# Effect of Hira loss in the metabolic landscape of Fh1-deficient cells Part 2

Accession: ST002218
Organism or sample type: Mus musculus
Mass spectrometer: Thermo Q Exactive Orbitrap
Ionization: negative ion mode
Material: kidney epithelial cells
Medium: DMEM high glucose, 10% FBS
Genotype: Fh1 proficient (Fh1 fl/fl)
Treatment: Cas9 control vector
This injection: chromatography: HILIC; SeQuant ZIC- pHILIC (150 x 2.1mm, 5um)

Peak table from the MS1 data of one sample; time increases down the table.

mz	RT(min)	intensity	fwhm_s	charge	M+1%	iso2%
575.200	9.79	7.1e5	10	-	-	-
230.020	9.79	5.8e5	14	-	-	-
78.959	9.79	3.3e5	12	-	-	-
154.068	9.79	2.0e5	20	-	-	-
345.143	9.79	1.9e5	10	-	-	-
895.317	9.79	1.4e5	7	-	-	-
258.038	9.79	1.4e5	12	-	-	-
130.095	9.79	1.3e5	124	-	-	-
283.107	9.79	1.1e5	10	-	-	-
139.023	9.79	1.0e5	17	-	-	-
557.189	9.79	8.6e4	9	-	-	-
124.047	9.79	8.5e4	17	-	-	-
154.043	9.79	8.3e4	11	-	-	-
183.103	9.79	7.6e4	47	-	-	-
162.077	9.81	2.9e5	10	-	-	-
125.001	9.81	2.4e5	15	-	-	-
303.096	9.81	2.2e5	14	-	-	-
215.093	9.81	1.9e5	34	-	-	-
442.125	9.81	1.8e5	11	-	-	-
775.339	9.81	1.4e5	9	-	-	-
376.119	9.81	7.4e4	38	-	-	-
411.166	9.83	7.9e5	16	1	17	-
155.059	9.83	3.7e5	25	-	-	-
423.158	9.83	3.3e5	18	1	17	-
192.988	9.83	2.1e5	15	-	-	-
832.302	9.83	1.8e5	9	-	-	-
167.011	9.83	1.3e5	16	-	-	-
141.075	9.83	9.7e4	10	-	-	-
223.109	9.83	8.7e4	6	-	-	-
309.132	9.85	7.4e5	21	-	-	-
239.140	9.85	7.0e5	150	1	14	-
93.046	9.85	2.2e5	28	-	-	-
110.072	9.85	2.2e5	25	-	-	-
341.121	9.85	8.7e4	7	-	-	-
340.078	9.85	8.0e4	14	-	-	-
217.058	9.85	7.8e4	23	-	-	-
260.129	9.85	7.7e4	9	-	-	-
148.040	9.87	8.5e5	154	-	-	-
303.084	9.87	4.5e5	17	1	14	-
336.142	9.87	3.1e5	21	1	17	-
